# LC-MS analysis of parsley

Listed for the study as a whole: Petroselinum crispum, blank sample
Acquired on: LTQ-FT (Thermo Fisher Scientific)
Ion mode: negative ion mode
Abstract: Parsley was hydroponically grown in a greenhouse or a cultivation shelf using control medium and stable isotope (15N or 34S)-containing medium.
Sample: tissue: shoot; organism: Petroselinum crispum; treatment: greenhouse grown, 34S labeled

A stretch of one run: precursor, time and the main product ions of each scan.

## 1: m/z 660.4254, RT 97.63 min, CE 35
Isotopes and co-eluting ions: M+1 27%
High (40-100%): m/z 201.2210,279.3386
Mid (10-40%): m/z 476.3214
Low (0-10%): m/z 275.1498,391.4082,398.2223,423.4594,424.1614,458.3828,525.6021,534.6763,550.6486,558.4835,562.1321,564.2611,574.9991,576.1983,614.3015,615.6660,619.2506,631.7503,640.4982,641.2712,642.3235

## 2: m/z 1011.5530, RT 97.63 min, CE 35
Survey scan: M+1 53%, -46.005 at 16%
High (40-100%): m/z 608.5988,704.8772,741.2831,954.2197,967.4281,978.5216,993.4756
Mid (10-40%): m/z 343.3226,473.2582,660.4342,682.5475,759.2067,886.9844,891.7953,905.7858,939.4779,965.3813,1006.5205

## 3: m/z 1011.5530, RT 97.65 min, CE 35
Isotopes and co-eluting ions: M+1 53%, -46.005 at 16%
High (40-100%): m/z 341.7328,658.1077,682.7144,689.6729,733.5651,790.6289,822.4023,940.2434,968.0139,994.4214
Mid (10-40%): m/z 668.0772,759.7238,769.0516,946.9692,966.6821,976.7957,992.2434,993.2177,997.5955

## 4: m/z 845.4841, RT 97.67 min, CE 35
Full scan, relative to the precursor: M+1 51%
High (40-100%): m/z 699.4951
Mid (10-40%): m/z 553.4573
Low (0-10%): m/z 535.4165,681.5421,781.0878

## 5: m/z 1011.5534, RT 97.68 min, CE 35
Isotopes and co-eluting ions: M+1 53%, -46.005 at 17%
High (40-100%): m/z 658.1851,842.9854,991.5305,993.5094
Mid (10-40%): m/z 355.1269,405.1111,461.1005,514.4693,581.5646,585.1523,621.5137,681.0682,789.0643,807.1543,913.5524,927.1096,940.4556,967.2499,975.4637,988.2551,990.8483,1004.9946
Low (0-10%): m/z 325.4056,676.9558

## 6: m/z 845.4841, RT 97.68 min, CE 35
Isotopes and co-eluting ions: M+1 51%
High (40-100%): m/z 700.5535,701.5970
Mid (10-40%): m/z 554.5378,555.5323
Low (0-10%): m/z 536.5266,537.6066,553.5302,591.4991,683.0798,683.6819,699.5750,727.0931,785.5342,801.4608,803.6069,829.4503

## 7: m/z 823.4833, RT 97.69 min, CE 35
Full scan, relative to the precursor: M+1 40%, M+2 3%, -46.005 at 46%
High (40-100%): m/z 778.7105,787.6885,805.5001
Mid (10-40%): m/z 367.3533,408.6758,469.4325,495.2156,549.9167,633.5982,653.6248,679.0228,693.2763,763.5461,765.0660,773.7102,779.3340,803.0567,804.7609
Low (0-10%): m/z 393.1833,489.2736,496.5709,521.6716,527.5726,550.8580,730.8554,733.7314,754.8580,780.8519

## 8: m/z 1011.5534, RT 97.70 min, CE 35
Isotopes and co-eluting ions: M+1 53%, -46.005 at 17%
High (40-100%): m/z 710.3917,829.3518
Mid (10-40%): m/z 311.0847,419.8368,542.8093,572.9486,682.7026,810.5188,865.0331,925.8864,954.4083,966.2195,970.2721,991.8901,993.0906,993.7749,994.4501

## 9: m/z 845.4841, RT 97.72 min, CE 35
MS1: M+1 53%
High (40-100%): m/z 699.4701
Mid (10-40%): m/z 553.5289
Low (0-10%): m/z 535.5890,681.4697,781.0327

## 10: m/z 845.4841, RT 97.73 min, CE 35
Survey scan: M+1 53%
High (40-100%): m/z 700.5153
Mid (10-40%): m/z 553.4716,554.4918,699.3984
Low (0-10%): m/z 535.4192,536.4716,681.5578,682.3896,828.2657

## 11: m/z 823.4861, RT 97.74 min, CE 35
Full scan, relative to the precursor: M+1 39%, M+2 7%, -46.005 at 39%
High (40-100%): m/z 777.1661,786.6579,787.4996,805.1271,805.7513
Mid (10-40%): m/z 279.3116,395.1170,420.8310,423.4355,527.5414,565.8723,569.2296,594.6486,606.7669,607.6562,619.0411,660.9605,683.5966,706.8762,718.4667,761.5529,762.6943,776.4370,777.9860,779.5648,781.5807,803.9058,806.4160

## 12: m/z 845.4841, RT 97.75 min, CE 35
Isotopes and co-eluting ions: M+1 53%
High (40-100%): m/z 700.4864,701.4534
Mid (10-40%): m/z 554.4102,555.4142
Low (0-10%): m/z 342.9854,535.3848,536.4691,537.4495,539.4016,553.6559,559.3922,671.6917,682.5840,683.5062,699.4288,702.0724,745.5240,804.1679,829.5668

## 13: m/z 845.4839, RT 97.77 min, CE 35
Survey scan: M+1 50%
High (40-100%): m/z 700.4331
Mid (10-40%): m/z 553.4351,554.5901,699.5030
Low (0-10%): m/z 535.5345,536.5081,681.4432,682.4446,781.9695,828.1304

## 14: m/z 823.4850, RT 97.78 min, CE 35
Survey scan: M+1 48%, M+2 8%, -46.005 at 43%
High (40-100%): m/z 718.8286,763.4904,804.9797
Mid (10-40%): m/z 373.0431,467.5526,469.4866,505.7445,567.3503,587.3920,597.8256,707.6413,713.7267,739.3497,744.5140,750.9181,777.3694,778.5684,787.1649,795.4261,805.6474
Low (0-10%): m/z 311.7959,365.3666,415.1400,457.0660,649.3227,703.6523,747.5056,790.0855

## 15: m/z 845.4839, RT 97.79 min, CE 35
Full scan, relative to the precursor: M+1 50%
High (40-100%): m/z 701.5949
Mid (10-40%): m/z 554.6825,699.9846,700.5982
Low (0-10%): m/z 535.5093,536.4749,537.5559,539.4783,553.5461,555.4749,683.6382,801.3937

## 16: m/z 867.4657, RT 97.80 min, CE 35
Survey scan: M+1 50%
High (40-100%): m/z 721.5080
Mid (10-40%): m/z 703.5130
Low (0-10%): m/z 539.4810,557.3940,575.5555,722.3915,828.0480,849.2706

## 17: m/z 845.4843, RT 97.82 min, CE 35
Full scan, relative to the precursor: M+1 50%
High (40-100%): m/z 699.5803,700.5610
Mid (10-40%): m/z 553.4874,554.4973
Low (0-10%): m/z 535.4194,536.5125,681.5196,682.4990,782.0789

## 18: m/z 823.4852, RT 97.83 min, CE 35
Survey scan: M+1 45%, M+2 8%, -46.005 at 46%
High (40-100%): m/z 764.4665,786.4512,788.6077
Mid (10-40%): m/z 494.1520,659.2823,728.5059,778.4106,787.4644,805.0048,806.7578
Low (0-10%): m/z 313.0062,478.6821,507.4057,579.7875,597.2023,622.5251,650.8881,692.2535,746.7775,750.1923,761.3781,765.6926,780.1103,789.5675,791.6490,796.7923,802.9537,805.8931

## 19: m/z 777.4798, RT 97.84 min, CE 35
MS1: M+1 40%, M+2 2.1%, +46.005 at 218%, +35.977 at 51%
High (40-100%): m/z 291.2675,731.3018
Mid (10-40%): m/z 249.3071,527.1581,713.0340,732.8661,733.6507,759.5345
Low (0-10%): m/z 253.0579,447.8124,485.2129,504.6010,507.9742,509.3748,511.3734,545.4873,591.5451,643.1953,676.5128,684.5578,693.1837,702.3164,717.7586,734.3217,739.4664,757.5085,758.5220,760.4799

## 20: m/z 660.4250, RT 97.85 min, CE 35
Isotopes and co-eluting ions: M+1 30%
High (40-100%): m/z 201.1802,279.2617,280.3351
Mid (10-40%): m/z 202.1803,476.5137,477.3778,571.5753,599.6943,615.3425,617.1427,625.3854,626.3682,641.1597,643.4567
Low (0-10%): m/z 255.2016,351.6590,354.8984,458.3166,459.2551,472.8036,557.5544,563.1194,577.4451,593.1746,603.5638,607.3260,617.9117,634.0007

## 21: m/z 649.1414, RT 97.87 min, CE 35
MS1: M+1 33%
High (40-100%): m/z 605.2079
Mid (10-40%): m/z 587.8293,604.5634,629.4532,631.5737
Low (0-10%): m/z 213.1695,249.0789,255.2543,311.0556,392.1121,410.0894,415.9404,508.0477,565.1356,568.6271,581.3050,587.1349,591.0710,591.8030,593.1407,602.5475,603.2480,606.0497,610.3073,612.3270,620.0186,630.8032,646.4864

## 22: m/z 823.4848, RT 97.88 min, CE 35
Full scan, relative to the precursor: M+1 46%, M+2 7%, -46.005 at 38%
High (40-100%): m/z 764.5001,788.3417
Mid (10-40%): m/z 754.4694,777.7413,786.4120,806.1221
Low (0-10%): m/z 269.0219,307.3347,343.1652,355.0537,405.0420,458.3865,472.1104,494.2538,526.4970,535.9164,557.3052,610.8047,633.9476,658.8269,691.4914,728.4468,738.4427,748.2136,793.8780,805.1216,806.7701,815.5392

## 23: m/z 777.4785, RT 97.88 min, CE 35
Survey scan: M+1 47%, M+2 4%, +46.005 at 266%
High (40-100%): m/z 291.3213
Mid (10-40%): m/z 249.2678,253.1512,309.3507,527.1989,607.3469,713.1660,717.8256,731.3791,741.1465,749.3109,759.7021
Low (0-10%): m/z 409.2347,521.5511,539.4915,545.1898,578.9359,591.7403,647.2865,663.6027,686.3030,691.0717,715.7617,719.4423,732.5115,754.1200,756.9918,758.6685

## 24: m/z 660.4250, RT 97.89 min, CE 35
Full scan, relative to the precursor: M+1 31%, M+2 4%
High (40-100%): m/z 201.1685,279.2582
Mid (10-40%): m/z 202.2428,476.2589,477.4113,483.0410,601.0997,615.2608,617.6511,626.1150,643.6089
Low (0-10%): m/z 212.8237,243.1405,325.4030,355.2755,398.3693,422.8941,433.0148,571.2179,577.1913,587.4807,589.4703,593.5536,603.1879,607.1368,629.9590,641.0765,645.3899

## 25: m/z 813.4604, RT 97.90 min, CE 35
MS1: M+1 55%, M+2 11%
High (40-100%): m/z 535.3712
Mid (10-40%): m/z 533.4115,534.2538,536.3617,559.3663,561.4141,562.9028,563.6015,792.9071
Low (0-10%): m/z 226.9418,295.1550,380.9542,431.1767,477.3556,482.1539,483.2130,542.9388,552.4582,581.1573,598.9764,699.4777,706.4617,745.6750,750.6695,753.1168,769.4261,782.6377,795.6365

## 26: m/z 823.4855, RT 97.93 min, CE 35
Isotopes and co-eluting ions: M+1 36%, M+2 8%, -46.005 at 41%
High (40-100%): m/z 764.3333
Mid (10-40%): m/z 365.2514,494.2374,780.6358,786.4549,788.5198,805.2334
Low (0-10%): m/z 342.9850,352.0187,383.3946,392.9545,454.6709,479.4926,535.6154,557.4722,559.0969,561.6878,563.2393,566.6243,594.4444,628.9169,650.5237,658.8012,738.7515,741.2139,761.0756,777.6693,778.5954

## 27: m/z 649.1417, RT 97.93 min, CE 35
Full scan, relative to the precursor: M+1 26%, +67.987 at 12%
High (40-100%): m/z 605.1666
Mid (10-40%): m/z 591.6569,630.6217,631.6755
Low (0-10%): m/z 255.2896,293.2698,383.2542,393.3594,411.0668,422.4758,501.3995,519.3500,542.4015,543.6077,561.9252,563.8327,573.6694,575.8274,587.0721,587.8421,594.5764,595.5117,603.5007,606.4059,612.7564,613.5807,621.3951,626.4388

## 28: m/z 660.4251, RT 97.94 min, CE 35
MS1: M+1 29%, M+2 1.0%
High (40-100%): m/z 201.0985,279.3095,280.3401,476.2092
Mid (10-40%): m/z 202.2101,477.2958,617.6156,626.0516,642.9335,643.6234
Low (0-10%): m/z 199.2541,311.2596,358.4008,445.2401,457.0014,465.4830,555.0554,576.5125,581.5117,597.0164,599.6167,601.7310,615.4229,616.2748,622.2365,623.4173,641.1104,645.4183

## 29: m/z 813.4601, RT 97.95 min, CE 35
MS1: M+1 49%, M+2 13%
High (40-100%): m/z 533.3138,535.2458
Mid (10-40%): m/z 536.4086,553.4961,561.3347,562.9770,563.6827,745.6031,792.9949
Low (0-10%): m/z 227.0851,442.9551,454.3016,497.7064,515.7536,531.0422,543.0100,560.3010,613.2742,662.6392,705.5440,712.3276,729.4899,735.2393,741.5742,754.5601,776.9563,777.9169,781.4700

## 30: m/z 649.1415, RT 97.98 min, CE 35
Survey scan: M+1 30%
High (40-100%): m/z 605.1650
Mid (10-40%): m/z 613.0672,630.3287,631.4448
Low (0-10%): m/z 255.2651,275.2372,305.1005,326.2197,411.8185,442.8982,461.4848,503.3072,535.5851,565.0948,569.6320,575.2885,577.7241,581.3020,587.8032,589.2821,591.6486,593.4988,594.5770,595.4921,602.3077,603.4055,607.3704,633.1822

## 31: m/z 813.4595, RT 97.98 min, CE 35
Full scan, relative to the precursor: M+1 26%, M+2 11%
High (40-100%): m/z 533.1686,535.4496,561.2856
Mid (10-40%): m/z 534.5555,536.4720,745.4443,792.8036,794.8182
Low (0-10%): m/z 249.1974,261.2858,283.1263,292.8909,343.0500,472.5300,557.4847,560.3453,562.0182,563.3729,579.5458,639.3920,675.4489,738.4086,753.6447,755.4960,767.2712,777.3047,795.4252,796.1364

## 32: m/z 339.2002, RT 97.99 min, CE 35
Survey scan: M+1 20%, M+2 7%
High (40-100%): m/z 182.9850,183.9866
Mid (10-40%): m/z 295.1727,321.3079
Low (0-10%): m/z 156.0807,169.9745,185.0206,196.9850,198.0845,212.1676,225.0430,233.2427,239.1504,252.9982,265.2676,266.0435,267.0182,271.0919,275.2681,277.2447,279.3425,281.3138,285.1461,295.9862,297.2289,322.6574,323.3337

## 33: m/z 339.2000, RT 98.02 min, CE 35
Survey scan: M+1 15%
High (40-100%): m/z 182.9639,183.9862,321.2885
Mid (10-40%): m/z 275.2324,295.3375
Low (0-10%): m/z 126.9988,170.0389,171.0175,177.0818,185.0165,197.0821,198.1572,212.0887,225.2485,226.2192,239.1159,253.0152,255.2635,276.2077,277.3137,279.2221,281.1837,293.2739,294.3639,297.2073,309.3184,311.0198

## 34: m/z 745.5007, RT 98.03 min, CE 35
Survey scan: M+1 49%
High (40-100%): m/z 255.2507,279.2788,280.2864,599.4570
Mid (10-40%): m/z 342.3884,415.1495,416.3507,483.3578,489.3103,507.3344,508.5561,509.4062,510.2960,584.5655,600.5759,682.1435,702.1355
Low (0-10%): m/z 285.2938,417.9845,431.5261,465.1459,490.1171,660.7631,662.4816,680.7242,686.2308,727.7353,728.4807

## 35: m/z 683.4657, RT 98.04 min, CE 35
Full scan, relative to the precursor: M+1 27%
High (40-100%): m/z 255.2395,277.2704
Mid (10-40%): m/z 423.3444,447.3790,639.2792
Low (0-10%): m/z 279.1498,305.1181,308.0550,309.2485,351.0800,379.2767,403.3990,449.3975,497.0549,555.4761,578.9001,581.8062,599.4025,619.3146,622.6017,625.3453,632.5233,636.8544,640.4308,647.1594,664.5593,665.7528,667.8150

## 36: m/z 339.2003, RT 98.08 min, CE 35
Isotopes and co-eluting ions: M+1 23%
High (40-100%): m/z 183.0470,184.0557
Mid (10-40%): m/z 275.2897,295.2537,321.2914
Low (0-10%): m/z 156.0681,170.0686,184.9604,197.0065,198.0313,224.9885,239.0919,254.1451,255.0295,265.1620,267.0492,267.7352,271.2310,276.2331,277.1574,281.2197,311.3698,323.3234

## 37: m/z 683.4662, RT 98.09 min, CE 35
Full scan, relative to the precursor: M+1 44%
High (40-100%): m/z 277.2372
Mid (10-40%): m/z 423.3256,447.3972,665.3985
Low (0-10%): m/z 310.3031,329.3436,353.2631,363.3892,421.4423,445.5248,457.3693,467.2424,473.1328,525.3637,536.6672,565.6838,577.7101,599.4388,611.3785,621.1985,623.3848,636.7690,647.6454,653.4273,655.7380,663.4213,664.5654,667.4789

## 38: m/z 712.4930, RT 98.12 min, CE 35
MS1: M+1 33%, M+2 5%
High (40-100%): m/z 279.2982
Mid (10-40%): m/z 459.3828
Low (0-10%): m/z 382.2410,387.3267,392.8144,445.3180,450.0001,452.2310,458.1355,460.6929,474.3426,476.3550,495.7772,539.6308,541.3084,581.3041,605.3932,607.7413,650.6728,666.0205,668.0900,676.8176,684.4932,691.9272,693.0232,693.9094,694.6746,697.5339

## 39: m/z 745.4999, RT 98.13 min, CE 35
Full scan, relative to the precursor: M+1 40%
High (40-100%): m/z 255.2834,279.2795,599.6284,600.5764
Mid (10-40%): m/z 256.3140,326.1833,415.1533,416.3031,484.5690,489.2235,507.3279,509.1664,701.8297
Low (0-10%): m/z 332.3835,342.2499,490.3292,508.5149,510.1391,510.7891,582.2669,584.5516,601.9980,662.0357,681.9704,686.4621,688.0958,727.6266,728.6681

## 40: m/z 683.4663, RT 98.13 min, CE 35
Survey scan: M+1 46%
High (40-100%): m/z 255.2582,277.2672
Mid (10-40%): m/z 423.4371,665.4187
Low (0-10%): m/z 265.2945,279.2941,380.3304,413.6690,428.8972,434.4522,445.3519,447.1206,469.8138,494.5428,509.8063,553.1588,563.3309,586.0136,593.4355,609.4828,621.1595,623.7215,625.3303,637.0445,639.1752,649.3964,663.0601,668.0229

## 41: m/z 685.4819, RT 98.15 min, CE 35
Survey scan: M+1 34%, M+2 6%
High (40-100%): m/z 279.2662
Mid (10-40%): m/z 251.3042,255.2939,280.3506,423.4200,452.4799
Low (0-10%): m/z 223.1577,278.2646,289.0598,408.7991,415.0226,419.4435,424.2991,426.4282,454.9044,457.0455,600.2619,625.3331,628.1609,630.1713,640.4926,641.8775,643.4501,664.6334,667.0912,668.3602,669.3804,671.0109

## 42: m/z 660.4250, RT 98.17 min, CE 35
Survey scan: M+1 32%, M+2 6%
High (40-100%): m/z 201.1769,279.2517
Mid (10-40%): m/z 476.2616
Low (0-10%): m/z 199.1995,353.3947,371.3797,380.1315,443.1797,458.2618,463.2567,478.4351,481.2949,547.4289,555.3455,560.2624,576.1245,591.4901,597.6934,600.7088,604.0145,615.6913,619.0468,621.1200,639.9517,640.9294,642.1649,643.5148,645.4203

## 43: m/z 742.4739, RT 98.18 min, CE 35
High (40-100%): m/z 505.3110,506.4003
Mid (10-40%): m/z 277.3177
Low (0-10%): m/z 253.1818,262.2374,278.3309,279.2768,280.3125,281.2490,381.2651,412.3043,413.2618,414.2231,443.2162,471.0422,488.2259,610.1446,695.8109,697.7787,705.8381,725.4022

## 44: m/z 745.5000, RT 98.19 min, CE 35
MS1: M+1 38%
High (40-100%): m/z 255.1715,279.2671,280.2896,599.6095,600.5125
Mid (10-40%): m/z 256.1979,326.2027,342.3818,391.2915,415.3126,489.2524,508.8420,510.2831,581.5359,681.9825,686.1998,728.4300
Low (0-10%): m/z 331.3610,413.1987,416.3792,426.2237,483.4195,490.2617,507.3655,584.5044,662.0546,681.0668,729.2891

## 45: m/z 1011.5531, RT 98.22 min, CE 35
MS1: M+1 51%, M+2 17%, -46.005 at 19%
High (40-100%): m/z 633.6947,990.6863,993.5101
Mid (10-40%): m/z 511.3715,611.1744,672.7300,839.5663,847.7994,972.0354,975.3829,992.8085

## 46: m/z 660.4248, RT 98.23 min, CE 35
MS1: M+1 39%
High (40-100%): m/z 279.3200,476.4308
Mid (10-40%): m/z 398.1543,641.3237,642.0136
Low (0-10%): m/z 269.3257,271.0319,379.9276,397.3270,412.3600,414.3745,458.2527,481.3549,561.2147,576.8289,584.0842,600.5241,602.3046,604.3804,614.3412,615.1862,616.1675,619.0599,623.8403,624.6616,642.6159,643.3863,644.6136

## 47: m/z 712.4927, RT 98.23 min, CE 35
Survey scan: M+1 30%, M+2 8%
High (40-100%): m/z 279.2948
Mid (10-40%): m/z 253.2862,450.2813
Low (0-10%): m/z 281.2716,293.1888,414.3898,432.3361,448.2827,449.3573,456.0801,457.1844,459.3202,476.3750,522.7222,539.4219,541.2440,554.3670,593.0613,604.9696,635.7585,636.5547,650.5641,656.3500,666.2908,668.6022,676.0645,693.4946,694.3621

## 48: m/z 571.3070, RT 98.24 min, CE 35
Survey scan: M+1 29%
High (40-100%): m/z 469.2990,553.1738
Mid (10-40%): m/z 511.6105
Low (0-10%): m/z 255.2638,279.1333,293.2183,319.0186,335.3561,336.3600,371.1445,383.4117,438.2834,451.4206,458.3704,467.0537,479.0693,482.0852,497.0566,509.6175,513.3923,525.2805,526.7261,527.5327,528.4345,530.0317,532.2769,537.5452,557.3331

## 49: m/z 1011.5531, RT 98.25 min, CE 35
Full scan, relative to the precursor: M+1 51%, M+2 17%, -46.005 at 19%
High (40-100%): m/z 919.4852,928.3779,968.1127,993.1199,994.1992,1001.7697,1007.8306
Mid (10-40%): m/z 446.0145,472.9013,866.3922,931.0511,965.9998,969.4567,975.8527

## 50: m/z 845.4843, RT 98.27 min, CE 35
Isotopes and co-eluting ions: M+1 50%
High (40-100%): m/z 699.4311
Mid (10-40%): m/z 553.5662
Low (0-10%): m/z 535.5414,681.4573,780.9410

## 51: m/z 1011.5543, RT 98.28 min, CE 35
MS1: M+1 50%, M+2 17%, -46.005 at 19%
High (40-100%): m/z 583.0845,638.9724,868.4576,931.0405,937.5551,966.5088,990.8689,993.4376,1005.0032,1006.4086
Mid (10-40%): m/z 599.5231,623.0164,709.1858,849.1353,861.4510,865.4626,885.8866,902.9652,974.8936,989.6412
